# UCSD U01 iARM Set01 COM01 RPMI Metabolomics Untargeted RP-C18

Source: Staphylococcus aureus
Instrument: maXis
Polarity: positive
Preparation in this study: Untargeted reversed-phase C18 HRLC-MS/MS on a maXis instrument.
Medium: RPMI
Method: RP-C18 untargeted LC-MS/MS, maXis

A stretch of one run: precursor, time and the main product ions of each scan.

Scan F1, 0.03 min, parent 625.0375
Peak m/z = 475.9956, 477.9902, 540.0067, 558.0168, 622.0293, 623.0316
I(rel) = 23, 41, 103, 35, 1000, 188

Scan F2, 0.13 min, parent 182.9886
Peak m/z = 95.9795, 97.9741, 113.9686, 115.9831, 116.9755, 118.9473, 128.9434, 131.9786, 136.9585, 141.9629
I(rel) = 65, 1000, 778, 175, 118, 359, 78, 471, 176, 120

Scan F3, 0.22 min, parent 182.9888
Peak m/z = 95.9767, 97.9739, 98.9722, 113.9687, 115.9846, 116.9766, 118.9476, 131.9779, 136.9576, 159.9735
I(rel) = 86, 816, 73, 1000, 197, 123, 234, 521, 256, 171

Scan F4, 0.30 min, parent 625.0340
Peak m/z = 475.9947, 477.9900, 540.0067, 558.0170, 622.0293, 623.0320
I(rel) = 24, 38, 108, 36, 1000, 189

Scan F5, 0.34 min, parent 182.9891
Peak m/z = 90.9540, 97.9739, 113.9676, 115.9840, 116.9762, 118.9470, 131.9798, 136.9573, 141.9647, 159.9732
I(rel) = 104, 907, 1000, 167, 179, 401, 343, 309, 128, 108

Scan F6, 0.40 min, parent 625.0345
Peak m/z = 475.9944, 477.9897, 540.0066, 558.0157, 622.0294, 623.0325
I(rel) = 21, 34, 101, 37, 1000, 190

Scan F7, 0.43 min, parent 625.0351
Peak m/z = 475.9948, 477.9897, 540.0064, 558.0164, 622.0292, 623.0320
I(rel) = 22, 41, 111, 37, 1000, 185

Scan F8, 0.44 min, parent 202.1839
Peak m/z = 81.0773, 84.0864, 85.0711, 95.0910, 102.0965, 103.1002, 123.1214, 128.1121, 146.1197, 202.1844
I(rel) = 40, 107, 213, 20, 1000, 35, 61, 30, 20, 288

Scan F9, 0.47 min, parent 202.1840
Peak m/z = 83.0909, 84.0865, 85.0702, 102.0967, 103.1008, 146.1227, 176.9862, 202.1844
I(rel) = 36, 134, 179, 1000, 62, 56, 42, 288

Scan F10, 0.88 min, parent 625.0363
Peak m/z = 393.9720, 475.9939, 477.9905, 540.0067, 558.0173, 622.0292, 623.0319
I(rel) = 23, 26, 45, 110, 41, 1000, 184

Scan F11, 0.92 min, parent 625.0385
Peak m/z = 393.9721, 455.9880, 475.9948, 477.9902, 540.0069, 558.0178, 622.0292, 623.0319
I(rel) = 23, 21, 25, 45, 116, 38, 1000, 186

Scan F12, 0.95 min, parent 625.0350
Peak m/z = 475.9948, 477.9903, 540.0070, 558.0168, 622.0294, 623.0322
I(rel) = 23, 39, 106, 37, 1000, 181

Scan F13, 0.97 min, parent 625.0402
Peak m/z = 475.9937, 477.9904, 540.0067, 558.0170, 622.0287, 623.0317
I(rel) = 25, 43, 111, 39, 1000, 202

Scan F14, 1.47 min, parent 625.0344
Peak m/z = 393.9710, 475.9946, 477.9903, 540.0067, 558.0168, 622.0290, 623.0313
I(rel) = 21, 24, 42, 102, 38, 1000, 188

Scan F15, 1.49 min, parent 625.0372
Peak m/z = 393.9727, 477.9904, 540.0060, 558.0167, 622.0290, 623.0316
I(rel) = 20, 40, 105, 37, 1000, 193

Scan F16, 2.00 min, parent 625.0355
Peak m/z = 393.9724, 475.9941, 477.9904, 540.0061, 558.0171, 622.0290, 623.0317
I(rel) = 21, 22, 38, 103, 39, 1000, 189

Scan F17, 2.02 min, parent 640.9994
Peak m/z = 602.0248
I(rel) = 1000

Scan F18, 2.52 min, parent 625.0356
Peak m/z = 475.9951, 477.9904, 540.0071, 558.0173, 622.0294, 623.0321
I(rel) = 22, 43, 111, 35, 1000, 190

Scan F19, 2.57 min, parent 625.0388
Peak m/z = 455.9877, 475.9944, 477.9896, 540.0064, 558.0164, 622.0292, 623.0323
I(rel) = 20, 21, 39, 101, 37, 1000, 180

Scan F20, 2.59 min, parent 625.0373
Peak m/z = 475.9943, 477.9906, 540.0067, 558.0163, 622.0293, 623.0324
I(rel) = 20, 39, 104, 34, 1000, 190

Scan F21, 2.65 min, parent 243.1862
Peak m/z = 81.0757, 84.0857, 85.0699, 95.0919, 99.0498, 102.0967, 123.1215, 145.0535, 202.1110, 203.1131
I(rel) = 149, 215, 167, 88, 179, 1000, 413, 621, 792, 77

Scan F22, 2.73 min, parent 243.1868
Peak m/z = 81.0752, 84.0879, 95.0916, 102.0965, 103.1003, 123.1210, 128.1089
I(rel) = 155, 90, 47, 1000, 103, 296, 49

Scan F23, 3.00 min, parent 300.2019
Peak m/z = 99.0490, 102.0971, 123.1216, 143.0989, 145.0534, 159.0692, 202.1105, 216.1264, 227.1438, 245.1560
I(rel) = 245, 251, 329, 797, 552, 610, 1000, 976, 167, 367

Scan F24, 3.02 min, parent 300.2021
Peak m/z = 99.0491, 102.0964, 115.0438, 123.1219, 143.0995, 145.0545, 159.0696, 202.1107, 216.1266, 245.1520
I(rel) = 284, 267, 264, 444, 744, 745, 639, 897, 1000, 400

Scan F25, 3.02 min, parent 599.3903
Peak m/z = 123.1211, 184.1743, 185.1785, 216.1264, 285.1827, 298.1998, 302.1965, 385.2723, 499.3046, 599.3899
I(rel) = 109, 377, 90, 530, 95, 271, 112, 157, 126, 1000

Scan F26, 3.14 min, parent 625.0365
Peak m/z = 393.9720, 475.9941, 477.9908, 540.0065, 558.0162, 622.0289, 623.0320
I(rel) = 21, 23, 40, 107, 35, 1000, 182

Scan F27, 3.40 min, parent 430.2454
Peak m/z = 99.0495, 102.0965, 115.0439, 123.1215, 159.0697, 176.0960, 216.1264, 217.1296, 242.1424, 430.2439
I(rel) = 45, 51, 127, 168, 336, 48, 1000, 127, 64, 123

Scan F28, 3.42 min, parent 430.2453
Peak m/z = 81.0751, 99.0485, 102.0961, 115.0438, 123.1216, 159.0696, 216.1267, 217.1292, 242.1422, 430.2473
I(rel) = 49, 43, 62, 138, 205, 330, 1000, 102, 57, 88

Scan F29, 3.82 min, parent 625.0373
Peak m/z = 475.9952, 477.9906, 540.0059, 558.0175, 622.0289, 623.0316
I(rel) = 20, 39, 108, 35, 1000, 189

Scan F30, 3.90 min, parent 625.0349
Peak m/z = 475.9956, 477.9899, 540.0068, 558.0182, 622.0294, 623.0320
I(rel) = 23, 40, 101, 36, 1000, 187

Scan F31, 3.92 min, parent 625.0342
Peak m/z = 393.9712, 475.9928, 477.9904, 540.0060, 558.0161, 622.0291, 623.0322
I(rel) = 21, 21, 41, 101, 37, 1000, 182

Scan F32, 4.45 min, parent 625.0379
Peak m/z = 475.9928, 477.9893, 540.0065, 558.0169, 622.0291, 623.0316
I(rel) = 21, 36, 107, 30, 1000, 187

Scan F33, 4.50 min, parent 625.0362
Peak m/z = 393.9724, 455.9873, 475.9948, 477.9898, 540.0060, 558.0181, 622.0294, 623.0320
I(rel) = 21, 21, 24, 42, 109, 39, 1000, 188

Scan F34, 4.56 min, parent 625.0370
Peak m/z = 475.9942, 477.9890, 540.0067, 558.0170, 622.0293, 623.0323
I(rel) = 22, 42, 106, 38, 1000, 190

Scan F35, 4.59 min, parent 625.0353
Peak m/z = 393.9716, 475.9946, 477.9897, 540.0060, 558.0161, 622.0289, 623.0319
I(rel) = 21, 22, 43, 110, 38, 1000, 181

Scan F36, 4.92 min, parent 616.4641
Peak m/z = 117.0955, 291.9426, 351.9587, 393.9682, 413.9749, 457.9765, 475.9909, 477.9889, 540.0067, 558.0145
I(rel) = 337, 175, 258, 420, 249, 180, 349, 549, 1000, 636

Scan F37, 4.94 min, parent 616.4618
Peak m/z = 117.0965, 331.9528, 393.9760, 413.9781, 455.9946, 457.9781, 475.9903, 477.9908, 540.0075, 558.0167
I(rel) = 231, 144, 220, 234, 174, 155, 326, 332, 1000, 461

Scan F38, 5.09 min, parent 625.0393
Peak m/z = 475.9942, 477.9906, 540.0068, 558.0172, 622.0290, 623.0320
I(rel) = 23, 42, 108, 36, 1000, 186

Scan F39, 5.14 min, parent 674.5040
Peak m/z = 117.0945, 175.1379
I(rel) = 1000, 877

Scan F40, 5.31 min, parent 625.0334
Peak m/z = 455.9876, 475.9937, 477.9897, 540.0067, 558.0171, 622.0294, 623.0322
I(rel) = 21, 23, 37, 109, 40, 1000, 187

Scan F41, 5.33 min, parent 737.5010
Peak m/z = 437.1975, 737.5012
I(rel) = 26, 1000

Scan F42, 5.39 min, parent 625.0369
Peak m/z = 475.9952, 477.9907, 540.0070, 558.0164, 622.0295, 623.0325
I(rel) = 21, 40, 103, 34, 1000, 189

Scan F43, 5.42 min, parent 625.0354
Peak m/z = 475.9935, 477.9908, 540.0068, 558.0171, 622.0291, 623.0324
I(rel) = 23, 42, 106, 39, 1000, 183

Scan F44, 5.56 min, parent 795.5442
Peak m/z = 795.3209, 795.5434, 795.6682
I(rel) = 17, 1000, 16

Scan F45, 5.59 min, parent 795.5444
Peak m/z = 795.5436
I(rel) = 1000

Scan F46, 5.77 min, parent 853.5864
Peak m/z = 853.5049, 853.5855
I(rel) = 66, 1000

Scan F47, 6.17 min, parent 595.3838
Peak m/z = 595.2733, 595.3826
I(rel) = 15, 1000

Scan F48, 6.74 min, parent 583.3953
Peak m/z = 311.3024, 368.3539, 369.3613, 558.0233, 583.3934
I(rel) = 54, 185, 55, 50, 1000

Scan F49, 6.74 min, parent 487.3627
Peak m/z = 485.1158, 487.3638
I(rel) = 128, 1000

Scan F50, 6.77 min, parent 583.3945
Peak m/z = 311.2993, 368.3542, 369.3568, 558.0153, 583.3958
I(rel) = 53, 296, 83, 96, 1000

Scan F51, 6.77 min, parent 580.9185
Peak m/z = 175.1374, 311.2951, 368.3586
I(rel) = 234, 337, 1000

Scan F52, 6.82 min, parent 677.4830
Peak m/z = 677.4821
I(rel) = 1000

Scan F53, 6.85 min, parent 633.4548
Peak m/z = 133.0880, 633.4565
I(rel) = 13, 1000

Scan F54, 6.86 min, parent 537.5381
Peak m/z = 89.0662, 133.0910, 177.1170, 281.2965, 282.2823, 283.2836, 284.2933, 299.3094, 300.3108, 327.2028
I(rel) = 190, 422, 109, 117, 1000, 208, 63, 198, 49, 145

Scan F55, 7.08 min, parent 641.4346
Peak m/z = 117.0957, 175.1383, 389.2627, 639.4055, 641.4363
I(rel) = 16, 26, 21, 19, 1000

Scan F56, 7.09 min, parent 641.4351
Peak m/z = 117.0961, 175.1364, 233.1771, 331.2107, 641.4385
I(rel) = 20, 20, 22, 12, 1000

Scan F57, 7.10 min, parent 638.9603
Peak m/z = 117.0956, 175.1380, 233.1818, 313.1972
I(rel) = 1000, 487, 323, 291

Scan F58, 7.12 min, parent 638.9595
Peak m/z = 115.0793, 117.0952, 175.1391, 233.1801
I(rel) = 463, 961, 1000, 483

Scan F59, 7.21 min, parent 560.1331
Peak m/z = 223.0678, 225.0640, 227.0470, 286.0149, 287.0067, 288.0110, 302.0665, 357.0704, 358.0733, 560.1345
I(rel) = 126, 219, 137, 146, 100, 128, 173, 171, 247, 1000

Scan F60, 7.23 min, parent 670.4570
Peak m/z = 117.0956, 175.1368, 667.4667, 667.7925, 668.1245, 670.4594
I(rel) = 27, 23, 52, 52, 50, 1000

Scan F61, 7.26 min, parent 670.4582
Peak m/z = 117.0962, 175.1350, 186.1271, 283.2645, 648.2144, 667.4615, 667.7911, 668.4579, 670.4581
I(rel) = 32, 22, 14, 19, 12, 14, 37, 16, 1000

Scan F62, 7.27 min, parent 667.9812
Peak m/z = 115.0825, 117.0960, 175.1375, 186.1304, 233.1810, 447.2923
I(rel) = 212, 1000, 659, 202, 170, 204

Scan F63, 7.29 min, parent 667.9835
Peak m/z = 115.0807, 117.0962, 175.1371, 186.1255, 233.1761, 291.2187, 622.0303
I(rel) = 184, 1000, 239, 296, 237, 190, 186

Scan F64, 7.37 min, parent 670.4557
Peak m/z = 175.1365, 299.0623, 355.0690, 667.4482, 667.7888, 668.1162, 670.4597
I(rel) = 40, 53, 64, 70, 129, 64, 1000

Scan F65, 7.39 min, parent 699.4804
Peak m/z = 117.0958, 175.1362, 355.0689, 699.4789
I(rel) = 58, 57, 37, 1000

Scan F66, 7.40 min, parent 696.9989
Peak m/z = 117.0941, 175.1375, 215.1481, 233.1774, 487.3362, 559.1375
I(rel) = 422, 1000, 556, 682, 377, 417

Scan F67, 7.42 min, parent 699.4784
Peak m/z = 117.0954, 175.1393, 176.1409, 215.1514, 233.1766, 313.2004, 389.2516, 487.3262, 699.4797
I(rel) = 57, 39, 13, 13, 28, 11, 12, 12, 1000

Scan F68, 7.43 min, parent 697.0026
Peak m/z = 81.0370, 117.0957, 175.1357, 186.1247, 215.1492, 233.1788, 255.1597, 291.2278, 313.2014, 389.2551
I(rel) = 201, 1000, 798, 278, 219, 690, 201, 233, 388, 216

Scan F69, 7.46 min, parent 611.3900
Peak m/z = 87.0506, 355.0753, 588.3881, 609.3395, 611.3902
I(rel) = 64, 51, 94, 96, 1000

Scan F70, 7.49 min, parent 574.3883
Peak m/z = 573.3853, 574.3937
I(rel) = 61, 1000

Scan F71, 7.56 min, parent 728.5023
Peak m/z = 117.0953, 175.1355, 186.1278, 233.1786, 389.2519, 728.5014
I(rel) = 47, 32, 23, 34, 26, 1000

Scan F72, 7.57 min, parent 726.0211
Peak m/z = 81.0364, 99.0844, 117.0960, 175.1379, 186.1265, 233.1785, 291.2169, 551.5061
I(rel) = 187, 194, 1000, 538, 366, 438, 247, 330

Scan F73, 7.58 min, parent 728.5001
Peak m/z = 81.0386, 87.0500, 117.0951, 175.1354, 186.1261, 215.1511, 233.1767, 389.2526, 447.2876, 728.4995
I(rel) = 14, 11, 41, 50, 29, 11, 17, 14, 12, 1000

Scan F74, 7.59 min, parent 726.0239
Peak m/z = 117.0956, 118.0997, 175.1371, 186.1279, 215.1494, 233.1759
I(rel) = 1000, 146, 951, 262, 216, 400

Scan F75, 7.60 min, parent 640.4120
Peak m/z = 87.0492, 284.2693, 617.4099, 617.9090, 640.4125
I(rel) = 48, 32, 48, 57, 1000

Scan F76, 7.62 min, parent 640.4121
Peak m/z = 87.0497, 177.0957, 417.2496, 475.2843, 617.4111, 637.1424, 638.1500, 640.4128
I(rel) = 90, 88, 60, 74, 79, 100, 97, 1000

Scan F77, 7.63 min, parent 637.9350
Peak m/z = 87.0498, 617.4156, 634.1507, 635.1500, 636.1499
I(rel) = 195, 47, 83, 1000, 546

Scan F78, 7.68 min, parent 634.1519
Peak m/z = 223.0668, 224.0696, 225.0646, 287.0082, 301.0612, 355.0720, 356.0742, 357.0711, 358.0716, 634.1533
I(rel) = 205, 250, 412, 213, 295, 218, 284, 462, 455, 1000

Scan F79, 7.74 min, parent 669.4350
Peak m/z = 87.0489, 117.0952, 646.4343, 646.9342, 647.4420, 669.4318
I(rel) = 97, 26, 46, 26, 33, 1000

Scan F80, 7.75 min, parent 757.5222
Peak m/z = 117.0963, 157.1071, 175.1360, 186.1274, 233.1783, 291.2219, 371.2411, 429.2796, 603.4169, 757.5208
I(rel) = 71, 18, 51, 33, 31, 30, 22, 15, 18, 1000

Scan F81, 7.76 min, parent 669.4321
Peak m/z = 81.0385, 87.0502, 117.0956, 175.1362, 225.0504, 227.1283, 646.9355, 667.4583, 667.7964, 669.4330
I(rel) = 47, 155, 79, 54, 49, 50, 75, 63, 55, 1000

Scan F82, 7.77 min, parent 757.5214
Peak m/z = 117.0964, 175.1380, 186.1265, 215.1470, 233.1744, 244.1708, 389.2546, 429.2870, 487.3235, 757.5211
I(rel) = 55, 38, 15, 17, 28, 16, 15, 13, 16, 1000

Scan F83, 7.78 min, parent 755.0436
Peak m/z = 81.0369, 99.0836, 115.0806, 117.0959, 175.1373, 186.1285, 215.1491, 233.1774, 313.2050, 505.3416
I(rel) = 131, 110, 125, 821, 1000, 264, 135, 411, 152, 110

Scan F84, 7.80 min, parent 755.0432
Peak m/z = 117.0962, 157.1111, 175.1370, 186.1285, 215.1504, 233.1786, 255.1608, 291.2210, 313.1984, 447.2989
I(rel) = 914, 255, 1000, 473, 245, 551, 259, 196, 191, 301

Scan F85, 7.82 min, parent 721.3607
Peak m/z = 721.3563
I(rel) = 1000

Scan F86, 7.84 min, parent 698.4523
Peak m/z = 87.0492, 119.0975, 200.1215, 203.1319, 675.4493, 698.4523
I(rel) = 179, 30, 31, 40, 87, 1000

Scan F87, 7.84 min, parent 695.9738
Peak m/z = 87.0497, 203.1352, 284.8071, 591.3765, 675.4625, 675.9455, 693.4766
I(rel) = 1000, 226, 171, 160, 173, 273, 243

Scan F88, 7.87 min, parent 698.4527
Peak m/z = 87.0485, 203.1307, 371.1126, 417.2508, 675.4529, 675.9463, 698.4542
I(rel) = 146, 39, 28, 26, 50, 24, 1000

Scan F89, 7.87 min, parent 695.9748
Peak m/z = 87.0495, 117.0976, 190.9056, 200.1266, 203.1301, 284.8216, 533.3297, 675.9492
I(rel) = 1000, 207, 207, 264, 353, 235, 190, 474

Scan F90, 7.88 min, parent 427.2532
Peak m/z = 179.0052, 180.9852, 195.0002, 197.0150, 198.9946, 213.0103, 214.9899, 229.0051, 265.0769, 427.2545
I(rel) = 383, 431, 413, 878, 508, 1000, 478, 589, 459, 752

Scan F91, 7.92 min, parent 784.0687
Peak m/z = 117.0972, 175.1374, 186.1280, 233.1777, 255.1635, 313.2093
I(rel) = 1000, 492, 610, 671, 278, 271

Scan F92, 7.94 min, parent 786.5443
Peak m/z = 117.0952, 157.1101, 175.1391, 176.1415, 186.1277, 233.1790, 291.2197, 371.2464, 487.3332, 786.5417
I(rel) = 72, 23, 23, 16, 34, 40, 20, 14, 14, 1000

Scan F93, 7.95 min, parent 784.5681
Peak m/z = 117.0957, 157.1097, 175.1362, 186.1276, 233.1778, 284.8091, 313.2032, 389.2573, 429.2836
I(rel) = 1000, 305, 1000, 635, 792, 177, 275, 234, 188

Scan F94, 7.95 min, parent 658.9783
Peak m/z = 99.0864, 157.1297, 255.1592
I(rel) = 401, 1000, 257

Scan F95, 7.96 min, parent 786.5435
Peak m/z = 117.0956, 175.1371, 186.1273, 215.1520, 233.1770, 244.1727, 284.8200, 313.1979, 447.2964, 786.5425
I(rel) = 66, 50, 23, 11, 20, 10, 10, 14, 10, 1000

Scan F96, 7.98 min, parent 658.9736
Peak m/z = 99.0862, 136.0651, 157.1249, 215.1723
I(rel) = 560, 437, 1000, 296

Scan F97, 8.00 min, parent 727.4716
Peak m/z = 87.0500, 108.0910, 203.1328, 341.1924, 704.4766, 705.4642, 707.4604, 727.4740
I(rel) = 80, 22, 29, 22, 40, 30, 25, 1000

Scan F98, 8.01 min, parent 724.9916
Peak m/z = 87.0494, 200.1244, 203.1337, 704.4784, 704.9651
I(rel) = 1000, 212, 391, 217, 220

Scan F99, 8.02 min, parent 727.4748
Peak m/z = 87.0498, 200.1269, 203.1351, 704.4561, 725.1395, 727.4734
I(rel) = 92, 27, 59, 34, 31, 1000

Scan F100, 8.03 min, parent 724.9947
Peak m/z = 87.0497, 203.1324, 721.4797, 722.4846
I(rel) = 1000, 266, 431, 249

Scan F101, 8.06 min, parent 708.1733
Peak m/z = 223.0676, 225.0619, 299.0655, 301.0619, 355.0735, 356.0721, 357.0707, 358.0695, 361.0275, 708.1677
I(rel) = 215, 197, 202, 242, 244, 366, 485, 437, 244, 1000

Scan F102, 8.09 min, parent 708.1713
Peak m/z = 223.0662, 224.0705, 299.0664, 301.0632, 355.0751, 356.0746, 357.0714, 358.0719, 361.0313, 708.1702
I(rel) = 290, 259, 359, 340, 479, 566, 834, 532, 388, 1000

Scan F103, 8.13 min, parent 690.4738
Peak m/z = 157.1275, 190.9059, 215.1707, 686.8016, 687.1393, 687.4759, 687.8074, 688.1409, 690.4739
I(rel) = 41, 116, 25, 71, 141, 101, 58, 23, 1000

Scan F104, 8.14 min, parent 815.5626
Peak m/z = 117.0960, 157.1064, 175.1365, 186.1274, 233.1782, 815.5644
I(rel) = 78, 19, 30, 49, 30, 1000

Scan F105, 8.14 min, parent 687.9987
Peak m/z = 99.0837, 157.1277, 190.9066, 206.1419, 355.0702, 359.0276, 429.2860, 685.4334, 686.4536
I(rel) = 206, 1000, 531, 260, 284, 359, 282, 204, 247

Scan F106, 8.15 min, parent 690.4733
Peak m/z = 157.1257, 190.9033, 273.2058, 686.8054, 687.1408, 687.4694, 687.8113, 690.4739
I(rel) = 39, 28, 19, 66, 95, 50, 29, 1000

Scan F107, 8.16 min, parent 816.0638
Peak m/z = 115.0795, 117.0973, 157.1094, 175.1372, 186.1248, 233.1793, 291.2213, 313.1985, 814.5491, 816.0648
I(rel) = 26, 43, 23, 54, 26, 36, 20, 23, 112, 1000

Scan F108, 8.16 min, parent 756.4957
Peak m/z = 87.0503, 733.4961, 756.4933
I(rel) = 58, 52, 1000

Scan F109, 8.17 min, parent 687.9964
Peak m/z = 157.1258, 158.1284, 190.9071, 355.0706, 371.1018, 429.2855, 685.4534, 686.4565
I(rel) = 1000, 249, 427, 240, 306, 288, 252, 276

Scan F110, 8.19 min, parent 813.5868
Peak m/z = 117.0948, 175.1393, 233.1799, 389.2512, 429.2847, 621.4324
I(rel) = 1000, 894, 620, 209, 288, 207

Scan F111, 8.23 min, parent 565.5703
Peak m/z = 281.3048, 282.2830, 283.2848, 299.3110, 309.3327, 310.3129, 311.3193, 327.3387, 563.3813, 565.5685
I(rel) = 118, 1000, 210, 272, 169, 854, 152, 353, 186, 108

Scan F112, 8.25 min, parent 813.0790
Peak m/z = 117.0967, 157.1045, 175.1382, 186.1284, 233.1756
I(rel) = 1000, 514, 560, 340, 359

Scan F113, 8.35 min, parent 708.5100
Peak m/z = 495.2679, 551.3287, 607.3937, 608.3939, 663.4555, 664.4540, 704.9774, 706.1506, 706.4777, 706.8206
I(rel) = 602, 1000, 802, 353, 949, 305, 273, 290, 322, 296

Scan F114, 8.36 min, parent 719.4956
Peak m/z = 157.1259, 495.2686, 496.2737, 551.3293, 552.3290, 607.3917, 608.3984, 663.4553, 664.4584, 719.4946
I(rel) = 84, 488, 102, 562, 159, 530, 111, 435, 167, 1000

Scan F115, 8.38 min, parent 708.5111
Peak m/z = 495.2661, 551.3291, 552.3322, 607.3921, 608.3972, 663.4547, 664.4597, 704.9708, 706.1493, 706.4869
I(rel) = 629, 838, 405, 1000, 315, 977, 429, 220, 290, 387

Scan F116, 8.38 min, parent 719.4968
Peak m/z = 439.2065, 495.2689, 496.2660, 551.3317, 552.3370, 607.3911, 608.4002, 663.4541, 664.4597, 719.4951
I(rel) = 85, 632, 146, 755, 139, 788, 135, 534, 208, 1000

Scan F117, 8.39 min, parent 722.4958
Peak m/z = 495.2661, 551.3305, 552.3320, 607.3928, 608.3983, 663.4553, 664.4604, 685.4380, 719.4946, 719.9959
I(rel) = 522, 672, 256, 601, 248, 604, 208, 1000, 497, 427

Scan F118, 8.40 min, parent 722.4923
Peak m/z = 495.2657, 551.3294, 552.3306, 607.3920, 608.3962, 663.4552, 664.4571, 685.4362, 719.4970, 719.9966
I(rel) = 544, 697, 325, 717, 350, 608, 205, 1000, 351, 346
